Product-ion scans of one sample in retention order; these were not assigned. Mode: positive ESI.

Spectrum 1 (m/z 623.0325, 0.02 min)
269.9395 5 | 274.9388 4 | 287.9482 4 | 289.9424 8 | 311.9504 4 | 329.9579 6
331.9549 13 | 351.9595 10 | 353.9573 6 | 393.9687 23 | 413.9741 12 | 415.9713 14
455.9875 21 | 457.9807 6 | 475.9906 19 | 477.9892 39 | 478.9822 5 | 540.0061 100
541.0119 13 | 558.0165 35 | 559.0208 4 | 623.0322 99

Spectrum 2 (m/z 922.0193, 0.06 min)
301.1453 10 | 534.9533 5 | 595.8130 5 | 640.0781 5 | 644.0223 7 | 677.9762 8
789.9999 5 | 922.0180 100

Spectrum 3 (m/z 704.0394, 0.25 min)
158.9673 25 | 169.9890 10 | 185.9618 3 | 226.9523 100 | 227.9546 6 | 237.9801 4
242.9271 5 | 288.9202 3 | 294.9410 3 | 305.9611 11 | 316.9724 2 | 361.0070 2
362.9266 8 | 430.8971 3

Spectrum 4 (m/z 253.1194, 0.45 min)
109.0793 8 | 110.0750 6 | 119.0570 18 | 122.0633 6 | 125.0654 6 | 136.0798 79
137.0837 7 | 140.0795 6 | 147.0509 5 | 149.9957 6 | 152.0594 8 | 167.1278 22
174.0324 7 | 175.0964 5 | 183.9969 9 | 195.0500 7 | 195.1137 100 | 196.0909 7
199.9936 9

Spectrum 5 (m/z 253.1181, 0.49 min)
97.0738 6 | 107.0565 6 | 110.0769 15 | 113.0646 5 | 114.0620 5 | 120.0854 7
124.0995 5 | 126.0237 5 | 136.0778 23 | 140.0661 9 | 140.0903 6 | 149.0647 6
151.9926 5 | 167.1261 13 | 169.1334 7 | 178.0975 5 | 193.0239 7 | 194.0962 9
194.9455 5 | 195.1160 100 | 196.1189 8 | 197.1306 5

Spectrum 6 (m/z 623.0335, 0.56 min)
245.9375 5 | 287.9510 5 | 289.9424 7 | 290.9245 5 | 291.9406 4 | 329.9586 5
331.9530 15 | 333.9523 5 | 351.9568 11 | 393.9692 24 | 413.9774 16 | 415.9731 14
455.9872 22 | 457.9841 5 | 475.9955 25 | 477.9900 37 | 478.9955 5 | 540.0045 100
541.0026 12 | 558.0171 34 | 559.0237 5 | 623.0317 99

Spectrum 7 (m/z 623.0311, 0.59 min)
125.9947 5 | 269.9379 4 | 287.9501 6 | 289.9373 8 | 290.9289 7 | 331.9521 16
351.9583 9 | 353.9586 6 | 393.9710 24 | 395.9650 5 | 411.9788 6 | 413.9756 17
415.9727 19 | 455.9872 21 | 457.9788 9 | 475.9951 24 | 477.9897 37 | 540.0057 100
541.0046 12 | 558.0167 38 | 559.0236 5 | 623.0309 91

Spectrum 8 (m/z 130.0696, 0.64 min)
102.0528 6 | 103.0447 3 | 103.0623 14 | 115.8403 3 | 128.0554 5 | 130.0702 100

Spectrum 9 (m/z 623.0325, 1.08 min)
204.9770 4 | 269.9376 6 | 289.9434 7 | 290.9266 6 | 291.9389 4 | 331.9547 12
349.9617 5 | 351.9608 10 | 353.9536 6 | 373.9652 5 | 393.9692 26 | 395.9697 5
413.9750 16 | 415.9703 15 | 455.9859 19 | 457.9854 6 | 475.9939 22 | 477.9892 40
540.0074 100 | 541.0009 13 | 558.0175 31 | 623.0312 85

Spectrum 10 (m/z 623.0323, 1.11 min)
287.9490 5 | 289.9471 7 | 292.9282 4 | 329.9589 5 | 331.9517 12 | 351.9604 9
353.9561 5 | 391.9743 4 | 393.9690 25 | 395.9648 5 | 413.9737 13 | 415.9679 13
455.9850 20 | 457.9848 8 | 475.9946 25 | 477.9875 37 | 478.9904 5 | 540.0056 100
541.0053 14 | 558.0167 34 | 559.0178 5 | 623.0314 93

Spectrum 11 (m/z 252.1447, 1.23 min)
96.0503 9 | 103.0493 10 | 108.0321 11 | 108.0525 39 | 109.0550 5 | 110.0662 9
120.0857 100 | 131.0433 4 | 132.0944 5 | 149.0539 4 | 156.0163 37 | 158.0106 6
158.0999 5 | 167.0936 5 | 176.0194 13 | 182.1699 3 | 185.0854 7 | 204.0885 4
250.0584 4

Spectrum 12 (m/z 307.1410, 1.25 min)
141.1036 5 | 142.0943 5 | 178.0913 7 | 213.0777 6 | 218.1336 9 | 230.0865 7
231.0917 24 | 242.0737 5 | 243.0891 87 | 244.0909 23 | 257.1141 11 | 258.1128 5
259.0838 100 | 260.0874 16 | 273.0639 9 | 273.1025 14 | 274.0630 7 | 274.1093 30
275.1072 15 | 288.1227 7 | 289.1020 5 | 289.1258 6

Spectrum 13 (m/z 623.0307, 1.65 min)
125.9964 4 | 269.9393 5 | 287.9451 5 | 289.9460 8 | 290.9246 4 | 311.9490 4
331.9578 12 | 351.9618 10 | 373.9636 6 | 393.9702 23 | 395.9617 5 | 413.9772 13
415.9711 13 | 455.9857 22 | 457.9876 7 | 475.9919 23 | 477.9902 38 | 478.9856 5
540.0047 100 | 541.0074 12 | 558.0122 35 | 623.0319 91

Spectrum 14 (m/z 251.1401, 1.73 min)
103.0613 15 | 108.0625 6 | 120.0865 100 | 121.0881 18 | 149.0689 7 | 158.1005 6
166.0878 8 | 191.1837 5

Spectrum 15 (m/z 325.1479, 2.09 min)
107.0765 4 | 109.0965 3 | 111.0432 4 | 121.0671 4 | 127.0571 3 | 136.0575 3
146.0491 3 | 148.0772 3 | 152.0629 11 | 153.0705 6 | 154.0539 4 | 171.0663 4
181.0877 100 | 182.0926 13 | 182.9343 3 | 193.0232 3 | 227.0793 3 | 228.0977 3
233.0343 15 | 248.0594 3 | 251.0401 4 | 260.0434 3

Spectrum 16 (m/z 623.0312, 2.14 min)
269.9370 6 | 287.9484 7 | 289.9434 7 | 290.9327 6 | 311.9479 6 | 329.9579 5
331.9548 12 | 351.9584 7 | 353.9569 7 | 373.9667 5 | 393.9708 25 | 413.9754 20
415.9726 14 | 455.9863 21 | 457.9829 6 | 475.9940 30 | 477.9892 39 | 540.0059 100
541.0076 13 | 558.0170 32 | 559.0159 6 | 623.0309 97

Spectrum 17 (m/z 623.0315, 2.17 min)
125.9966 6 | 248.9802 5 | 289.9442 7 | 290.9265 6 | 291.9379 5 | 331.9525 15
333.9510 5 | 351.9534 8 | 353.9556 5 | 393.9713 30 | 395.9668 6 | 413.9748 16
415.9746 13 | 455.9860 22 | 457.9795 6 | 475.9945 27 | 477.9887 41 | 478.9804 5
540.0063 100 | 541.0110 13 | 558.0175 37 | 623.0314 94

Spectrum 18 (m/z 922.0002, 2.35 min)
325.1465 100 | 367.1546 75 | 509.0838 72

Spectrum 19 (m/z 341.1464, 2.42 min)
132.0490 4 | 135.0310 4 | 148.0594 10 | 152.0599 7 | 160.0538 5 | 161.0418 11
170.0993 4 | 181.0539 12 | 181.0895 100 | 182.0919 14 | 185.1423 5 | 188.0369 4
188.0645 4 | 206.0760 4 | 219.0709 7 | 253.1700 7 | 282.0718 5 | 327.0736 5
339.1800 5 | 341.1501 8

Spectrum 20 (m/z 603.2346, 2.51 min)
143.0585 7 | 181.0893 34 | 182.0611 2 | 182.0880 3 | 325.0472 2 | 325.1501 100
326.1510 21

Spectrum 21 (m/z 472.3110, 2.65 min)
130.0438 14 | 130.0593 19 | 143.1186 6 | 147.0812 59 | 148.0920 7 | 157.1120 11
185.1680 18 | 194.1115 6 | 195.0844 8 | 199.1830 100 | 200.1825 12 | 215.1447 8
227.1779 47 | 228.1839 9 | 245.1152 7 | 246.1420 11 | 247.1531 10 | 269.1971 6
291.1493 17 | 301.0541 6 | 326.2321 7 | 358.1245 7

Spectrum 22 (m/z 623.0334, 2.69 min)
247.9368 4 | 269.9365 5 | 287.9481 6 | 289.9458 7 | 291.9403 5 | 329.9588 5
331.9546 11 | 351.9587 9 | 353.9557 5 | 393.9713 29 | 395.9706 6 | 413.9752 17
415.9702 15 | 455.9886 21 | 457.9851 7 | 475.9936 23 | 477.9887 40 | 478.9908 5
540.0054 100 | 541.0054 13 | 558.0163 32 | 623.0316 91

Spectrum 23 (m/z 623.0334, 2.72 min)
125.9967 5 | 269.9391 6 | 287.9505 5 | 289.9415 7 | 290.9304 5 | 331.9554 14
333.9490 5 | 351.9623 11 | 353.9563 5 | 393.9706 26 | 395.9670 6 | 413.9763 18
415.9737 16 | 455.9873 22 | 457.9810 6 | 475.9947 27 | 477.9866 37 | 478.9865 6
540.0056 100 | 541.0045 10 | 558.0164 31 | 623.0323 88

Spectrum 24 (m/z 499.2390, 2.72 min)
113.0651 30 | 126.0256 15 | 193.0968 21 | 195.1126 64 | 210.1298 13 | 211.1079 15
211.1864 13 | 212.0777 12 | 212.0977 13 | 228.1398 21 | 229.1205 100 | 324.1470 31
340.1907 10 | 352.1425 13 | 352.1788 11 | 354.1679 62 | 355.1641 21 | 369.1656 26
371.2054 22 | 387.1852 44 | 388.1913 21 | 499.2461 18

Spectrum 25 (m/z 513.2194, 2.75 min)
109.0331 24 | 126.0271 74 | 157.1049 25 | 185.1330 28 | 195.1156 93 | 197.1340 23
208.0661 69 | 225.1645 25 | 228.1408 28 | 229.1167 45 | 331.2065 26 | 333.2206 27
335.2321 30 | 352.1449 23 | 352.2366 23 | 353.1755 39 | 354.1668 100 | 355.1706 30
387.1800 24 | 460.2401 27 | 495.1932 23 | 513.2148 68

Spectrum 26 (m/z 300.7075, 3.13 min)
102.0628 12 | 117.1092 19 | 129.1084 39 | 130.0901 22 | 147.1154 25 | 157.0979 15
185.0997 12 | 185.1678 43 | 188.1304 12 | 194.0862 13 | 199.1819 25 | 211.1128 15
213.1590 12 | 222.1210 13 | 228.1418 23 | 239.1522 13 | 240.1338 27 | 257.1173 15
257.1616 66 | 258.1456 100 | 259.1472 14 | 275.1695 14

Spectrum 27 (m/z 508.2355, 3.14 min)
126.0252 100 | 145.1063 22 | 163.1147 24 | 169.1042 17 | 183.1196 19 | 187.1141 20
195.1171 21 | 208.0671 52 | 209.1354 21 | 223.1149 19 | 225.1255 21 | 235.1439 21
241.1243 18 | 249.1604 23 | 291.1780 20 | 319.2029 19 | 329.1915 21 | 333.2165 19
347.1992 25 | 349.2099 18 | 351.2333 26 | 365.2064 22

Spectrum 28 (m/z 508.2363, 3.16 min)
126.0263 100 | 155.0877 27 | 157.1009 17 | 159.1196 17 | 171.1184 16 | 173.0965 19
175.1161 24 | 195.1189 21 | 197.1330 19 | 208.0612 29 | 209.1378 19 | 225.1317 25
227.1412 23 | 245.1395 20 | 319.2005 25 | 331.2052 20 | 333.2205 22 | 347.1987 17
349.2133 25 | 351.2263 34 | 365.2108 24 | 367.2260 25

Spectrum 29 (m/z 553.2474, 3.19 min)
148.0078 27 | 159.1190 1 | 227.1252 1 | 349.2266 1 | 375.2256 1 | 393.2198 2
393.2435 2 | 409.2331 2 | 411.2448 3 | 412.2381 2 | 437.2338 5 | 495.2350 26
496.2436 6 | 500.1751 1 | 500.2443 3 | 516.2333 1 | 518.2418 2 | 520.2142 1
534.1824 1 | 534.2455 1 | 536.2645 4 | 553.2455 100

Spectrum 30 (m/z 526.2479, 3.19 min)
126.0264 97 | 147.1195 24 | 157.1047 27 | 175.1138 35 | 197.1315 25 | 208.0642 100
209.1319 23 | 213.1318 30 | 221.1310 24 | 227.1456 29 | 239.1371 25 | 321.2199 54
331.2065 42 | 333.2258 24 | 339.2264 37 | 347.2029 32 | 349.2174 78 | 351.2303 30
365.2057 25 | 367.2220 66 | 369.2406 24 | 492.2352 32

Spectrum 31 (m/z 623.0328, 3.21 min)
287.9502 4 | 289.9453 8 | 290.9277 6 | 291.9387 4 | 329.9599 5 | 331.9554 11
351.9582 8 | 353.9587 6 | 373.9676 4 | 393.9693 24 | 413.9767 16 | 415.9720 14
455.9878 19 | 457.9828 8 | 475.9919 23 | 477.9889 38 | 478.9877 5 | 540.0055 100
541.0092 13 | 558.0164 30 | 559.0197 4 | 623.0324 94

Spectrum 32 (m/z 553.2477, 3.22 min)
126.0264 4 | 148.0086 100 | 149.0116 5 | 150.0055 4 | 335.2460 4 | 375.2361 5
391.2122 4 | 393.2431 5 | 409.2028 5 | 409.2391 8 | 410.2393 4 | 411.2569 6
429.2550 5 | 482.2299 11 | 495.2361 8 | 500.2493 9 | 501.2404 5 | 516.2421 5
518.2545 11 | 534.2480 4 | 536.2656 10 | 553.2426 22

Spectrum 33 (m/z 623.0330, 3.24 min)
269.9414 4 | 287.9494 5 | 289.9442 7 | 290.9304 5 | 329.9583 4 | 331.9540 12
351.9606 9 | 353.9562 5 | 373.9637 5 | 393.9680 22 | 395.9665 5 | 413.9770 14
415.9725 14 | 455.9876 18 | 457.9808 6 | 475.9947 24 | 477.9888 39 | 478.9875 5
540.0059 100 | 541.0084 15 | 558.0168 33 | 623.0330 99

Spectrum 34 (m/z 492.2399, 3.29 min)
126.0266 100 | 155.0874 28 | 157.1013 33 | 159.1178 21 | 163.1175 17 | 173.0989 17
195.1188 35 | 197.1361 43 | 208.0676 68 | 209.1358 61 | 211.1496 20 | 223.1517 30
227.1425 25 | 235.1507 22 | 247.1480 20 | 249.1680 24 | 315.2087 25 | 331.1976 18
333.2227 46 | 349.2216 26 | 351.2302 30 | 458.2311 19

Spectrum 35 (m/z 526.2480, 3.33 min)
126.0273 100 | 145.1028 26 | 157.1052 20 | 163.1136 21 | 173.0994 19 | 183.1220 18
208.0649 74 | 209.1335 22 | 213.1318 25 | 225.1284 27 | 227.1423 22 | 305.2267 23
315.2097 20 | 323.2405 21 | 331.2026 26 | 333.2204 79 | 349.2124 36 | 351.2292 76
367.2278 53 | 369.2452 28 | 458.2357 35 | 476.2473 65

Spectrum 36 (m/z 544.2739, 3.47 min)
116.0753 26 | 120.0866 100 | 126.0266 27 | 183.1137 21 | 187.1121 25 | 195.1203 12
208.0657 25 | 211.1077 14 | 211.1361 12 | 239.1465 12 | 303.2092 13 | 321.2135 14
331.2069 16 | 339.2318 12 | 349.2175 19 | 351.2307 16 | 358.1821 13 | 365.2046 16
367.2258 18 | 369.2505 12 | 474.2290 17 | 492.2465 17

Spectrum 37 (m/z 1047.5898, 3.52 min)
335.2373 30 | 336.2388 9 | 353.2502 8 | 460.2504 100 | 461.2539 35 | 462.2628 25
463.2637 7 | 478.2617 66 | 479.2639 25 | 480.2655 16 | 481.2794 5 | 494.2530 9
495.2625 6 | 496.2703 58 | 497.2751 18 | 498.2851 8 | 512.2667 18 | 513.2694 10
514.2820 36 | 515.2834 11 | 532.2940 11 | 554.2789 7

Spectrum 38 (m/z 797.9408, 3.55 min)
208.0640 10 | 301.1156 22 | 302.1101 9 | 335.2356 34 | 460.1907 13 | 460.2480 100
461.2572 35 | 462.2478 14 | 476.2483 9 | 478.2617 57 | 479.2660 16 | 480.2519 9
492.2416 9 | 494.2488 10 | 496.2719 28 | 497.2787 16 | 498.2744 8 | 510.2567 13
512.2714 10 | 514.2804 14 | 532.2850 13 | 554.2851 11

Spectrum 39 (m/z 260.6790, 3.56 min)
103.0617 3 | 110.0780 2 | 118.0724 3 | 119.9895 2 | 120.0854 100 | 121.0873 9
129.1071 28 | 130.0609 3 | 130.0899 49 | 131.0934 4 | 147.1180 50 | 148.1142 4
231.1511 3 | 233.1417 5 | 233.1683 11 | 234.1536 3 | 259.1318 2

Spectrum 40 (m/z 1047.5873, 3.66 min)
335.2372 23 | 337.2478 8 | 353.2449 7 | 458.2354 7 | 460.2483 75 | 461.2513 26
462.2622 36 | 463.2701 14 | 476.2497 16 | 478.2598 100 | 479.2664 28 | 480.2679 17
494.2581 25 | 495.2669 7 | 496.2669 70 | 497.2775 16 | 498.2639 12 | 512.2607 17
514.2817 38 | 515.2866 15 | 532.2902 9 | 536.2616 12

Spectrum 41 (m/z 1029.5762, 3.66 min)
335.2391 20 | 337.2512 25 | 351.2311 12 | 353.2389 12 | 460.2503 48 | 461.2556 15
462.2640 100 | 463.2674 24 | 464.2781 12 | 476.2488 24 | 478.2624 85 | 479.2601 31
480.2771 31 | 494.2483 34 | 495.2522 14 | 496.2705 95 | 497.2542 18 | 497.2847 20
498.2759 27 | 512.2687 25 | 514.2802 34 | 516.2848 12

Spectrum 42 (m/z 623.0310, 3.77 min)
287.9481 5 | 289.9446 6 | 290.9269 4 | 291.9406 5 | 331.9549 11 | 351.9612 9
353.9567 5 | 373.9621 4 | 393.9683 20 | 395.9677 4 | 413.9785 13 | 415.9728 15
455.9878 19 | 457.9871 7 | 475.9939 22 | 477.9885 41 | 478.9826 5 | 540.0054 93
541.0082 13 | 558.0181 35 | 559.0225 4 | 623.0319 100

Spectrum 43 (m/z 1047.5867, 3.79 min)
335.2364 14 | 336.2427 4 | 337.2518 5 | 353.2488 4 | 460.2502 69 | 461.2536 19
462.2658 36 | 463.2705 10 | 476.2442 10 | 478.2613 100 | 479.2646 28 | 480.2748 33
481.2788 9 | 494.2563 8 | 496.2721 71 | 497.2746 20 | 498.2787 13 | 512.2653 8
514.2819 49 | 515.2862 15 | 516.2919 9 | 532.2925 13

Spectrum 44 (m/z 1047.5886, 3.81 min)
335.2366 17 | 336.2418 6 | 353.2458 7 | 460.2500 67 | 461.2551 23 | 462.2636 26
463.2659 8 | 476.2453 14 | 478.2613 100 | 479.2629 31 | 480.2735 38 | 481.2798 11
494.2555 18 | 496.2705 88 | 497.2748 25 | 498.2781 14 | 512.2684 8 | 514.2827 50
515.2861 15 | 516.2898 9 | 530.2800 7 | 532.2933 14

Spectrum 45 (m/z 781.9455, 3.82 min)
126.0269 9 | 335.2361 9 | 337.2511 12 | 355.2642 8 | 460.2523 30 | 461.2563 12
462.2651 47 | 463.2691 15 | 476.2472 9 | 478.2626 95 | 479.2670 28 | 480.2749 100
481.2799 32 | 482.2664 8 | 494.2541 16 | 496.2709 40 | 497.2750 18 | 498.2912 17
514.2799 27 | 516.2963 8 | 532.2933 8 | 538.2770 11

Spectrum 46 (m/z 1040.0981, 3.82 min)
460.2491 13 | 462.2653 24 | 476.2473 9 | 478.2621 74 | 479.2636 20 | 480.2763 83
481.2804 25 | 482.2762 7 | 484.2729 10 | 494.2582 18 | 496.2724 100 | 497.2763 22
498.2854 30 | 502.2824 14 | 512.2685 17 | 514.2826 65 | 515.2853 18 | 516.2961 22
517.2965 9 | 530.2833 10 | 532.2921 70 | 533.2974 17

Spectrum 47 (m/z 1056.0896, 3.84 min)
460.2532 5 | 478.2616 100 | 479.2633 27 | 480.2701 14 | 481.2701 4 | 496.2727 73
497.2756 22 | 498.2812 10 | 499.2805 3 | 512.2655 3 | 514.2838 92 | 515.2858 28
516.2886 11 | 517.2911 3 | 532.2924 80 | 533.2961 23 | 534.2955 9 | 554.2759 4
1045.5739 9 | 1046.5746 7 | 1047.5839 8 | 1048.5795 4

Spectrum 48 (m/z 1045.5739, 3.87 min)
307.2386 2 | 335.2356 4 | 353.2446 3 | 460.2496 9 | 461.2537 2 | 462.2657 8
463.2727 2 | 478.2607 100 | 479.2644 30 | 480.2658 11 | 496.2718 56 | 497.2744 16
498.2752 5 | 514.2831 41 | 515.2837 10 | 516.2826 4 | 532.2914 9 | 533.2972 3

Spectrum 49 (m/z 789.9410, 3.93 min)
335.2353 10 | 337.2509 15 | 349.1867 9 | 397.3104 7 | 460.2489 18 | 462.2650 100
463.2683 29 | 464.2664 8 | 478.2617 78 | 479.2621 27 | 480.2753 60 | 481.2780 19
496.2728 46 | 497.2722 11 | 498.2818 17 | 499.2775 7 | 514.2847 18 | 516.2943 12
532.2916 9 | 536.2542 9 | 538.2767 11 | 554.2770 8

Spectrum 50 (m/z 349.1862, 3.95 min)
216.0638 4 | 230.0855 4 | 231.0911 25 | 232.0875 2 | 242.0789 4 | 243.0888 72
244.0936 14 | 257.1053 13 | 258.1090 5 | 259.0843 100 | 260.0862 14 | 261.0921 3
273.0976 8 | 274.1068 44 | 275.1056 6 | 288.1193 6 | 289.1286 21 | 290.1332 5

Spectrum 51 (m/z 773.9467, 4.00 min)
319.2413 3 | 337.2516 16 | 338.2555 4 | 462.2656 100 | 463.2696 30 | 464.2669 9
480.2761 46 | 481.2799 14 | 482.2769 4 | 498.2869 29 | 499.2902 9 | 500.2873 3
516.2976 11 | 517.2999 4

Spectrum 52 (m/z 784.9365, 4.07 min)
319.2396 4 | 337.2512 17 | 338.2531 7 | 395.2620 4 | 413.2670 6 | 462.2661 100
463.2699 27 | 464.2667 9 | 478.2575 8 | 479.2674 3 | 480.2787 54 | 481.2768 17
482.2769 6 | 498.2852 23 | 499.2935 11 | 502.2565 8 | 516.2930 9 | 520.2726 19
521.2734 7 | 538.2788 91 | 539.2823 31 | 540.2786 9

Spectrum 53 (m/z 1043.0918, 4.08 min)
337.2470 7 | 462.2654 83 | 463.2688 26 | 464.2722 8 | 478.2628 9 | 480.2755 87
481.2780 28 | 482.2735 11 | 498.2842 98 | 499.2924 28 | 500.2921 11 | 514.2837 7
516.2164 7 | 516.2983 60 | 517.3032 18 | 520.2668 8 | 538.2805 100 | 539.2830 29
540.2809 9 | 1031.5939 50 | 1032.5980 34 | 1033.5968 14

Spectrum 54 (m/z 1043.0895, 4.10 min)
337.2535 8 | 462.2667 72 | 463.2697 25 | 464.2677 7 | 480.2760 88 | 481.2792 31
482.2781 7 | 498.2885 90 | 499.2926 28 | 500.2918 8 | 516.2973 60 | 517.3005 15
518.3001 6 | 520.2687 6 | 532.3044 7 | 538.2812 100 | 539.2825 28 | 540.2847 10
1031.5967 42 | 1032.5946 27 | 1033.5964 17 | 1034.5935 6

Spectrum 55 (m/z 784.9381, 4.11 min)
126.0255 4 | 337.2493 18 | 338.2594 7 | 395.2534 5 | 413.2693 7 | 462.2649 100
463.2689 28 | 464.2726 10 | 478.2679 8 | 480.2753 56 | 481.2827 18 | 482.2735 6
498.2860 22 | 499.2918 8 | 502.2594 9 | 516.2925 5 | 517.3007 4 | 520.2711 23
521.2726 7 | 538.2802 93 | 539.2814 26 | 540.2817 13

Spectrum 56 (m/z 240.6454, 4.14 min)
105.0782 5 | 107.0918 5 | 108.0188 7 | 126.0254 100 | 133.1073 11 | 143.0901 9
145.1003 10 | 157.1033 11 | 159.1182 9 | 183.1220 12 | 185.1335 8 | 195.1214 8
198.1407 5 | 199.1523 13 | 200.1563 6 | 209.1351 12 | 211.1516 8 | 213.1601 9
223.1535 7 | 225.1687 7 | 227.1782 8 | 237.1682 7

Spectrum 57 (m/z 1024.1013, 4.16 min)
337.2517 10 | 338.2513 3 | 462.2676 88 | 463.2668 24 | 464.2785 22 | 465.2794 5
480.2766 100 | 481.2851 29 | 482.2867 20 | 483.2793 3 | 498.2866 92 | 499.2868 32
500.2941 14 | 501.2736 3 | 501.2969 3 | 516.2983 64 | 517.3025 21 | 518.3027 7
1013.5927 3 | 1015.5949 11 | 1016.6118 7 | 1017.6024 4

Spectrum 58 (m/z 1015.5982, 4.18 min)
208.0663 2 | 319.2402 3 | 337.2516 20 | 338.2554 5 | 352.1561 2 | 462.2655 100
463.2684 27 | 464.2783 34 | 465.2814 9 | 466.2837 3 | 480.2765 51 | 481.2831 14
482.2838 6 | 498.2886 22 | 499.2893 6 | 500.2975 3 | 516.2985 8 | 517.3079 2

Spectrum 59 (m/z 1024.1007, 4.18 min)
337.2506 9 | 462.2654 87 | 463.1905 4 | 463.2664 22 | 464.2755 23 | 465.2791 7
480.2775 100 | 481.2808 32 | 482.2809 14 | 483.2827 5 | 498.2873 97 | 499.2913 25
500.2949 16 | 501.2595 2 | 501.2997 3 | 516.2994 63 | 517.3032 21 | 518.3046 7
1013.6006 3 | 1015.6155 9 | 1016.6067 6 | 1017.6071 3

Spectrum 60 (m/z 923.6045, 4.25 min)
208.0657 4 | 227.1507 3 | 319.2333 4 | 337.2527 25 | 338.2279 4 | 338.2588 10
388.2769 4 | 462.2666 100 | 463.2731 30 | 464.2702 14 | 480.1892 4 | 480.2232 11
480.2784 40 | 481.2865 13 | 482.2462 3 | 482.2788 4 | 498.2408 4 | 498.2877 13
499.2909 3 | 516.3028 4 | 921.9004 5 | 922.0179 35

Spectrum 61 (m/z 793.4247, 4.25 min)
319.2296 4 | 337.2516 24 | 338.2490 6 | 413.2693 4 | 462.2675 100 | 463.2703 28
464.2690 6 | 480.2780 42 | 481.2822 12 | 482.2764 4 | 498.2847 20 | 499.2908 3
500.2119 9 | 516.3066 4 | 518.2152 3 | 519.2344 4 | 520.2676 7 | 538.2822 34
539.2809 9 | 554.2655 4 | 560.2334 3 | 560.2886 5

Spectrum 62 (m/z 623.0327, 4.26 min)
204.9761 4 | 269.9385 5 | 287.9482 4 | 289.9426 10 | 329.9608 4 | 331.9544 13
333.9471 5 | 351.9598 10 | 353.9559 5 | 373.9656 5 | 393.9689 24 | 413.9751 16
415.9736 15 | 455.9871 19 | 457.9819 6 | 475.9936 21 | 477.9906 44 | 540.0050 100
541.0081 12 | 558.0167 38 | 559.0198 5 | 623.0320 97

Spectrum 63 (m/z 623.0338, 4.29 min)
269.9391 4 | 287.9505 5 | 289.9457 7 | 291.9435 5 | 329.9549 5 | 331.9558 12
333.9487 5 | 351.9609 9 | 353.9537 4 | 393.9692 23 | 413.9777 15 | 415.9721 14
455.9875 20 | 457.9805 6 | 475.9939 25 | 477.9893 41 | 478.9883 4 | 540.0059 100
541.0087 11 | 558.0157 36 | 559.0202 4 | 623.0311 91

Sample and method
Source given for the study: animalia
Acquired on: maXis
Preparation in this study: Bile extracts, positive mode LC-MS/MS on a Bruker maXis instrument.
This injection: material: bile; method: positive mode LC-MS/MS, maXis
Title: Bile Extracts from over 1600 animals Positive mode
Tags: Bile Acids, Animals, Bile Salts
MassIVE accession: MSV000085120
